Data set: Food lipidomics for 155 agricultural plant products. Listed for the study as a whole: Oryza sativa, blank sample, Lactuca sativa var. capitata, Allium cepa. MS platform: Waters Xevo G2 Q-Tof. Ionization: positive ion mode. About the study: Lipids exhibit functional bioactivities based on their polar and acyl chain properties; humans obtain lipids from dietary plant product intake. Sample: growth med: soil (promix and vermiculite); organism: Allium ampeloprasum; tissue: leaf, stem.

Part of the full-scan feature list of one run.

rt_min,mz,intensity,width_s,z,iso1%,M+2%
10.29,171.146,3.5e2,2,-,-,-
10.29,114.091,3.5e2,1,-,-,-
10.29,695.482,3.0e2,2,-,-,-
10.29,188.959,9.4e2,4,-,-,-
10.29,758.564,5.0e2,2,-,-,-
10.29,1055.804,3.3e2,1,1,57,-
10.29,167.033,4.6e2,2,-,-,-
10.29,895.555,3.2e2,4,-,-,-
10.30,756.566,5.4e2,3,-,-,-
10.30,111.092,3.9e2,4,-,-,-
10.31,118.086,4.7e2,4,-,-,-
10.31,392.283,4.1e2,4,-,-,-
10.31,690.502,6.7e2,4,-,-,-
10.31,297.075,3.3e2,1,-,-,-
10.32,536.432,4.4e2,2,-,-,-
10.32,922.878,3.4e2,2,-,-,-
10.32,712.493,2.6e2,3,-,-,-
10.32,836.826,4.2e2,2,-,-,-
10.32,1206.056,4.0e2,3,-,-,-
10.32,650.673,3.3e2,2,-,-,-
10.32,894.543,4.8e2,2,-,-,-
10.33,338.341,5.0e2,3,-,-,-
10.33,1315.399,3.6e2,2,-,-,-
10.33,219.174,2.9e2,2,-,-,-
10.33,695.446,4.8e2,3,-,-,-
10.33,837.834,4.2e2,2,-,-,-
10.34,190.963,6.2e2,4,-,-,-
10.34,758.545,4.6e2,2,-,-,-
10.35,697.479,4.6e2,3,-,-,-
10.35,241.205,4.4e2,5,-,-,-
10.35,688.501,3.4e2,2,-,-,-
10.36,149.932,1.1e3,27,-,-,-
10.36,872.556,6.1e2,7,-,-,-
10.36,758.587,2.7e2,4,-,-,-
10.36,649.683,1.3e3,7,1,51,20
10.36,188.960,8.8e2,3,-,-,-
10.36,714.506,5.1e2,8,-,-,-
10.36,171.149,3.6e2,6,-,-,-
10.36,782.560,3.5e2,6,-,-,-
10.36,1315.383,6.8e2,1,1,53,-
10.36,930.890,4.4e2,4,-,-,-
10.36,698.659,4.2e2,4,-,-,-
10.36,707.746,2.9e2,4,-,-,-
10.36,908.528,2.9e2,7,-,-,-
10.37,1015.729,1.2e3,6,-,-,-
10.37,1206.083,8.8e2,4,1,41,-
10.37,961.909,4.9e2,5,-,-,-
10.38,782.573,4.7e2,7,-,-,-
10.39,1017.747,1.1e3,7,-,-,-
10.39,1015.748,1.0e3,6,-,-,-
10.39,1205.060,9.0e2,4,1,77,40
10.39,960.877,5.5e2,5,1,85,-
10.39,931.806,5.2e2,4,-,-,-
10.39,279.163,4.3e2,4,-,-,-
10.39,969.924,4.2e2,5,-,-,-
10.39,327.079,2.8e2,4,-,-,-
10.39,931.854,2.7e2,5,-,-,-
10.39,682.629,2.6e2,5,-,-,-
10.41,968.904,1.4e3,6,-,-,-
10.42,1016.735,9.4e2,6,-,-,-
10.42,338.339,5.8e2,5,-,-,-
10.42,167.035,5.4e2,7,-,-,-
10.42,969.891,5.2e2,4,-,-,-
10.42,960.922,4.0e2,3,-,-,-
10.43,871.570,7.3e2,5,-,-,-
10.43,894.557,3.8e2,7,-,-,-
10.43,209.084,2.7e2,3,-,-,-
10.44,913.852,3.4e2,2,-,-,-
10.44,759.563,2.9e2,2,-,-,-
10.44,1018.746,6.0e2,7,-,-,-
10.44,392.292,3.9e2,2,-,-,-
10.44,892.520,3.9e2,6,-,-,-
10.44,947.826,3.6e2,2,-,-,-
10.44,888.828,1.0e3,3,-,-,-
10.45,912.857,8.6e2,4,1,51,50
10.45,536.425,6.5e2,2,-,-,-
10.45,118.084,5.0e2,2,-,-,-
10.45,719.457,5.1e2,3,-,-,-
10.46,649.671,5.1e2,1,-,-,-
10.46,1205.084,3.7e2,3,-,-,-
10.46,952.881,5.4e2,1,-,-,-
10.46,977.698,2.9e2,1,-,-,-
10.46,111.094,2.7e2,2,-,-,-
10.47,913.841,2.9e2,2,-,-,-
10.47,690.496,7.6e2,1,-,-,-
10.47,1017.734,4.8e2,2,-,-,-
10.47,691.512,3.8e2,1,-,-,-
10.47,893.520,1.2e3,2,-,-,-
10.47,689.487,3.3e2,3,-,-,-
10.47,649.691,3.1e2,1,-,-,-
10.48,825.818,3.0e2,3,-,-,-
10.48,914.832,3.8e2,2,-,-,-
10.48,427.391,3.3e2,2,-,-,-
10.49,149.028,7.8e2,6,-,-,-
10.49,783.550,4.3e2,2,-,-,-
10.49,716.513,3.9e2,3,-,-,-
10.49,914.878,3.1e2,2,-,-,-
10.49,907.523,2.9e2,2,-,-,-
10.49,188.961,6.7e2,4,-,-,-
10.49,190.961,5.7e2,2,-,-,-
